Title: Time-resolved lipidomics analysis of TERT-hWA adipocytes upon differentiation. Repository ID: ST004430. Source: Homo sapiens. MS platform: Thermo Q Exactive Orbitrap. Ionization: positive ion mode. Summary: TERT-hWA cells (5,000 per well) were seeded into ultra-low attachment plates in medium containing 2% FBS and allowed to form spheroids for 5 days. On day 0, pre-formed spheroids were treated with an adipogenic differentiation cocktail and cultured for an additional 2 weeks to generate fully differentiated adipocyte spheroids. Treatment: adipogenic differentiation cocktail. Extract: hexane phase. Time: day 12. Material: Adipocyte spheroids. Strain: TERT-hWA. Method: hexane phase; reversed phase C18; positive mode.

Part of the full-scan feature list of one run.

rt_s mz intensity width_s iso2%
1018 926.666 8.6e6 13 24
1018 931.621 3.4e6 11 25
1018 954.697 2.9e6 13 26
1018 866.780 2.2e6 21 17
1018 947.595 1.8e6 13 28
1021 838.749 7.0e5 19 -
1021 894.809 5.4e5 32 -
1024 790.692 5.6e7 16 17
1024 795.647 1.8e7 16 15
1024 811.621 4.5e6 16 19
1026 818.723 6.9e6 16 17
1026 890.781 8.7e5 110 -
1026 840.764 7.0e5 16 22
1026 874.786 6.8e5 16 -
1026 804.707 5.3e5 16 -
1029 866.723 1.6e6 14 34
1029 895.736 6.0e5 65 -
1032 871.678 5.6e5 16 43
1035 764.677 2.8e7 27 17
1035 769.632 1.0e7 30 14
1035 794.713 6.3e5 30 -
1037 738.661 1.0e7 16 14
1037 743.617 3.8e6 19 13
1037 785.606 2.5e6 30 18
1037 759.591 8.7e5 19 18
1040 840.707 1.0e6 19 -
1040 845.663 4.7e5 16 -
1043 816.708 4.4e6 30 -
1043 821.663 2.0e6 32 -
1043 837.639 5.9e5 35 -
1048 847.679 1.2e6 46 -
1048 880.718 9.1e5 14 22
1051 892.740 2.6e6 14 -
1051 712.646 2.0e6 16 11
1051 897.695 1.5e6 14 18
1051 717.601 9.2e5 16 11
1051 913.669 6.3e5 14 -
1056 804.709 1.3e6 16 -
1056 809.664 7.3e5 19 13
1059 866.724 1.6e6 16 -
1062 871.680 1.1e6 19 -
1062 887.653 4.3e5 16 -
1064 778.693 1.3e6 19 18
1064 783.648 8.1e5 19 14
1070 752.677 8.2e5 16 13
1070 757.633 5.1e5 16 -
1070 488.873 4.4e5 723 -
1075 873.695 3.0e6 14 19
1075 894.755 2.7e6 33 -
1075 899.711 1.8e6 14 26
1075 889.669 1.0e6 14 -
1075 915.685 6.3e5 14 31
1078 848.682 7.5e5 46 -
1086 818.723 3.1e8 14 17
1086 823.677 3.0e7 16 18
1086 846.752 1.6e7 16 19
1086 839.651 5.7e6 16 21
1086 842.722 4.5e6 16 -
1086 902.816 2.5e6 14 22
1086 547.472 1.9e6 16 -
1086 891.666 1.6e6 14 22
1086 832.738 1.6e6 14 -
1086 888.800 1.4e6 14 16
1086 874.786 1.2e6 14 -
1086 860.771 6.4e5 16 -
1086 866.778 4.3e5 30 -
1086 881.633 4.3e5 14 45
1091 982.726 5.9e5 16 28
1097 792.708 3.0e8 16 16
1097 822.741 2.5e6 27 -
1097 862.784 1.3e6 19 16
1097 521.457 1.2e6 22 -
1097 312.363 6.7e5 1319 -
1097 855.620 5.1e5 14 39
1099 844.738 2.6e7 24 -
1099 797.662 2.5e7 22 15
1099 813.636 4.1e6 24 19
1099 876.801 2.4e6 19 18
1099 865.647 1.4e6 14 19
1099 519.441 8.6e5 14 -
1099 792.610 7.9e5 14 -
1099 549.487 7.8e5 14 -
1102 766.692 4.9e7 16 14
1102 868.738 9.1e6 16 -
1102 873.694 1.1e6 16 -
1102 850.783 5.5e5 22 -
1105 771.648 6.2e6 19 15
1108 740.677 2.9e6 16 14
1108 787.622 9.5e5 24 22
1110 920.770 2.2e6 16 -
1110 745.632 5.6e5 16 -
1113 925.725 5.3e5 16 -
1116 849.694 4.0e6 46 -
1118 832.739 5.8e6 19 20
1118 837.694 1.8e6 19 18
1118 865.668 1.0e6 35 -
1118 853.668 4.2e5 19 22
1121 894.754 1.3e7 13 -
1121 899.709 4.7e6 13 -
1121 915.683 1.6e6 16 -
1124 436.342 6.6e5 43 -
1126 806.724 8.0e6 19 16
1126 811.679 3.0e6 16 15
1126 827.653 7.3e5 16 20
1129 362.926 1.2e6 510 -
1129 891.683 6.5e5 32 -
1129 420.885 5.7e5 43 -
1132 1072.739 1.4e6 13 30
1135 922.784 2.5e6 43 -
1135 780.708 1.6e6 21 15
1135 413.266 1.3e6 35 -
1135 927.740 1.1e6 13 25
1135 301.141 8.7e5 35 -
1135 858.754 8.4e5 38 -
1135 785.663 6.7e5 16 14
1135 352.897 6.1e5 46 -
1135 488.872 4.4e5 43 -
1137 430.914 1.0e6 62 -
1137 294.939 6.7e5 510 -
1137 498.901 6.1e5 62 -
1137 566.889 4.3e5 577 -
1140 917.699 9.0e5 16 -
1143 901.724 3.3e6 16 22
1143 925.802 7.4e5 16 -
1145 851.708 2.6e7 16 18
1145 896.768 2.3e7 16 23
1145 867.682 4.4e6 16 23
1145 875.709 2.3e6 32 -
1145 860.767 1.6e6 14 -
1145 888.801 6.9e5 14 -
1145 884.771 4.8e5 49 -
1148 846.754 3.3e8 16 18
1148 870.753 2.4e7 16 -
1148 874.783 1.2e7 16 23
1148 930.847 2.6e6 14 20
1148 919.696 1.6e6 16 21
1148 916.832 1.3e6 16 22
1148 902.815 1.3e6 16 -
1148 1130.816 6.8e5 14 38
1148 909.667 5.0e5 14 -
1148 948.800 4.4e5 16 78
1151 575.503 1.3e6 16 -
1156 877.802 1.1e6 27 -
1156 820.591 6.1e5 16 -
1156 1029.659 5.6e5 22 -
1159 820.739 8.7e8 19 17
1159 825.693 3.1e7 22 17
1159 549.488 4.9e6 16 7
1159 841.667 4.1e6 24 20
1159 904.831 3.8e6 19 20
1159 547.472 3.4e6 16 -
1159 893.680 2.9e6 19 20
1159 890.818 1.9e6 22 21
1159 803.711 9.5e5 16 37
1159 961.662 6.6e5 19 -
1161 883.654 6.9e5 22 44
1164 872.769 2.0e7 40 -
1167 794.724 2.1e8 16 16
1167 521.456 1.4e6 22 -
1167 523.472 7.7e5 16 -
1167 795.788 4.8e5 14 -
1170 878.816 1.4e6 22 21
1170 794.801 1.1e6 19 -
1170 864.802 7.5e5 22 -
1170 795.666 5.4e5 14 -
1172 799.678 1.2e7 24 15
1172 815.653 1.7e6 24 18
1175 768.708 1.6e7 13 13
1175 948.803 5.8e5 16 -
1175 846.838 4.5e5 16 -
1178 773.664 1.6e6 19 15
1180 860.769 7.1e6 19 -
1180 852.712 4.7e6 30 -
1180 867.683 1.6e6 27 -
1180 869.687 4.3e5 22 -
1183 922.785 4.1e6 16 -
1183 865.725 1.0e6 24 17
1186 927.740 7.8e5 16 -
1189 834.754 2.0e7 16 17
1189 862.781 1.8e6 27 -
1191 898.785 1.1e7 16 -
1191 839.710 4.5e6 16 19
1191 903.741 2.7e6 16 -
1191 855.684 9.6e5 16 20
1191 430.914 9.4e5 46 -
1191 919.716 7.1e5 13 -
1191 498.901 5.9e5 46 -
1194 362.926 1.1e6 46 -
1194 950.816 8.0e5 24 -
1194 901.726 6.1e5 13 -
1194 420.885 5.9e5 38 -
1197 877.725 2.7e6 32 -
1197 413.266 1.0e6 29 -
1197 301.141 7.2e5 32 -
1197 893.701 7.1e5 24 -
1197 436.342 5.0e5 38 -
1199 808.739 6.7e6 19 15
1199 813.694 1.7e6 13 17
1199 294.939 6.8e5 46 -
1199 352.897 5.5e5 40 -
1205 924.800 8.0e6 19 26
1205 929.756 1.4e6 19 24
1207 879.740 2.0e7 16 19
1207 902.815 6.7e6 16 -
1207 895.714 3.6e6 16 25
1207 958.878 1.4e6 16 27
1207 888.799 1.2e6 16 -
1207 947.728 8.4e5 16 20
1207 944.863 7.8e5 16 21
1207 930.847 6.8e5 16 -
1207 874.856 6.0e5 19 -
1207 916.832 4.9e5 16 -
1210 874.785 1.5e8 16 21
1210 782.723 6.4e5 16 15
1213 886.785 8.7e5 40 -
1215 394.353 5.6e5 1169 -
1218 900.800 8.3e6 43 -
1218 911.682 7.4e5 19 -
1218 989.701 6.5e5 19 20
1218 891.821 5.9e5 21 -
1221 848.771 7.6e8 19 18
1221 853.724 3.0e7 21 17
1221 932.863 3.8e6 19 21
1221 869.698 3.7e6 21 21
1221 921.712 3.0e6 16 19
1221 575.503 2.4e6 19 -
1221 918.848 2.1e6 19 24
1221 577.519 1.7e6 16 -
1221 904.828 1.6e6 32 -
1221 831.746 8.2e5 19 34
1221 1057.690 4.2e5 19 -
1226 829.799 3.6e7 13 15
1226 857.829 5.4e5 19 -
1229 828.792 2.2e6 16 -
1231 549.488 4.5e6 27 -
1231 823.016 4.7e5 11 -
1234 822.755 4.5e8 16 17
1234 827.709 2.2e7 24 17
1234 906.848 2.5e6 19 26
1234 895.695 1.7e6 16 20
1234 892.832 1.6e6 19 18
1234 551.504 1.3e6 19 -
1234 805.728 5.9e5 16 34
1234 963.682 5.0e5 16 -
1234 482.406 4.3e5 1305 -
1237 251.186 9.5e5 1263 -
1237 879.815 7.6e5 19 -
1237 354.285 5.7e5 240 -
1239 843.683 2.7e6 32 24
1239 952.831 5.1e5 43 -
1242 888.800 3.3e6 21 -
1245 796.739 5.0e7 16 16
1245 838.777 1.1e6 37 -
1245 523.472 7.1e5 19 -
1245 880.829 5.4e5 24 -
1247 801.694 5.6e6 19 15
1247 817.669 7.9e5 19 18
1250 862.785 1.0e7 19 23
1250 926.816 3.7e6 21 -
1250 806.760 4.5e5 16 -
1253 867.740 2.0e6 19 22
1253 931.772 7.4e5 16 -
1255 810.755 1.2e6 21 16
1255 851.711 4.5e5 32 -
1258 825.695 1.4e6 35 -
1261 905.756 9.8e5 29 -
1261 436.343 4.7e5 322 -
1263 836.770 6.1e6 37 -
1263 841.725 1.6e6 16 18
1269 902.816 4.1e7 19 24
1269 907.771 9.6e6 16 21
1269 930.846 2.1e6 16 -
1269 923.745 1.9e6 16 26
1271 928.831 1.6e6 48 -
1277 876.873 6.4e5 19 -
1279 881.755 2.4e7 19 20
1279 905.832 4.6e6 24 -
1279 918.847 6.7e5 21 -
1279 603.535 5.8e5 21 -
1282 876.802 2.1e8 19 20
1282 897.729 3.7e6 19 25
1282 960.894 1.9e6 19 22
1282 949.743 1.1e6 16 20
1282 946.879 1.0e6 19 30
1282 933.865 5.5e5 21 -
1293 934.878 1.6e6 19 21
1293 577.519 1.5e6 27 8
1293 850.871 1.3e6 16 18
1293 920.863 9.1e5 19 24
1293 850.854 8.4e5 16 21
1293 907.845 5.3e5 32 -
1293 954.846 4.9e5 32 -
1295 850.786 1.8e8 16 18
1295 855.740 2.1e7 19 19
1295 923.726 9.6e5 16 20
1295 916.832 7.3e5 24 -
1295 892.828 7.0e5 35 -
1298 871.714 3.2e6 21 24
1303 864.800 2.3e6 24 21
1309 824.771 5.3e7 16 17
1309 551.503 9.3e5 19 -
1309 908.863 5.9e5 16 19
1311 829.726 1.1e7 19 16
1311 845.699 2.0e6 19 20
1311 890.816 1.7e6 48 -
1319 838.786 9.1e5 24 17
1325 930.849 3.7e6 24 24
1325 935.804 1.3e6 19 22
1325 498.902 6.6e5 357 -
1325 869.756 4.3e5 37 -
1327 956.865 5.0e5 32 -
1333 925.763 4.9e5 19 29
1335 909.789 3.0e6 24 23
1338 904.833 1.3e7 22 23
1341 369.352 4.1e7 14 4
1341 675.679 8.3e6 14 12
1341 680.634 1.4e6 19 12
1341 362.927 1.3e6 368 -
1341 430.914 1.0e6 362 -
1341 1026.997 8.1e5 14 35
1341 419.316 6.9e5 667 -
1341 488.873 4.7e5 362 -
1343 674.672 5.1e5 16 -
1354 878.818 1.3e7 19 20
1357 883.773 4.0e6 19 19
1357 899.747 7.0e5 19 22
1373 852.802 5.0e6 16 17
1373 857.758 1.8e6 16 17
1375 958.881 1.5e6 22 29
1375 963.837 5.6e5 22 25
1389 932.866 2.3e6 22 22
1389 937.821 8.9e5 22 22
1414 906.850 1.1e6 22 25
1414 911.805 4.4e5 19 20
1428 986.912 6.6e5 19 28
1433 880.834 4.6e5 19 20
1439 960.897 1.4e6 22 23
1439 965.852 5.5e5 24 23
1465 934.881 7.0e5 19 25
1516 962.912 4.3e5 19 26
1620 371.316 6.8e5 718 -
1620 351.578 4.9e5 252 -
1620 526.864 4.4e5 293 -
1628 548.505 4.7e6 627 8
1633 331.002 6.5e5 715 -
1636 391.285 7.0e6 715 -
1636 279.159 6.3e6 718 -
1636 327.008 2.1e6 715 -
1636 384.773 5.7e5 734 -
1638 327.078 9.0e5 715 -
1638 526.362 7.3e5 322 -
1638 287.222 5.0e5 638 -
1641 351.244 7.5e5 312 -
1649 284.961 1.1e6 532 -
1649 286.958 1.1e6 454 -
1649 271.146 4.7e5 712 -
1654 492.406 4.9e5 662 -
1657 314.147 5.1e5 718 -
1662 259.191 5.4e5 720 -
1670 304.249 8.8e5 656 -
1673 438.379 5.3e5 1268 -
1676 313.193 6.1e5 720 -
1699 313.144 2.4e6 718 -
1699 329.005 2.0e6 720 -
1705 369.125 5.2e5 710 -
1721 545.340 4.5e5 817 -
1853 277.129 4.2e5 731 -
1901 553.460 7.2e5 268 -
1920 383.205 4.6e5 662 -
1938 413.267 2.8e6 638 -
1949 301.141 2.1e6 619 -
1952 335.126 8.2e5 292 -
1954 352.898 9.3e5 204 -
1954 420.885 9.0e5 178 34
1954 340.929 5.4e5 414 -
1954 326.378 4.9e5 803 -
1954 408.917 4.2e5 194 -
1957 273.168 8.9e5 114 -
1957 488.873 8.8e5 82 -
1957 556.861 6.5e5 72 -
1957 624.848 5.8e5 13 -
1957 692.835 4.7e5 13 -
1957 255.059 4.4e5 605 -
1957 760.823 4.4e5 13 -
1960 362.927 1.6e7 11 2
1960 430.914 1.5e7 11 2
1960 498.902 1.1e7 11 3
1960 294.939 8.0e6 11 -
1960 566.890 7.9e6 11 4
1960 634.877 5.9e6 11 3
1960 702.864 5.3e6 11 3
1960 770.852 4.0e6 11 5
1960 838.839 3.3e6 11 -
1960 906.827 2.1e6 11 -
1960 974.814 1.6e6 11 -
1960 736.858 1.1e6 11 -
1960 804.845 1.1e6 11 -
1960 872.833 1.1e6 11 -
1960 1042.802 1.0e6 11 -
1960 668.871 1.0e6 11 -
1960 1110.790 8.6e5 11 -
1960 378.901 7.5e5 13 -
1960 446.888 7.4e5 13 -
1960 940.821 6.2e5 11 -
1960 1178.777 6.1e5 11 -
1960 514.876 5.8e5 13 -
1960 582.864 4.3e5 11 -
1960 310.913 4.3e5 13 -
1962 300.896 4.4e5 11 -
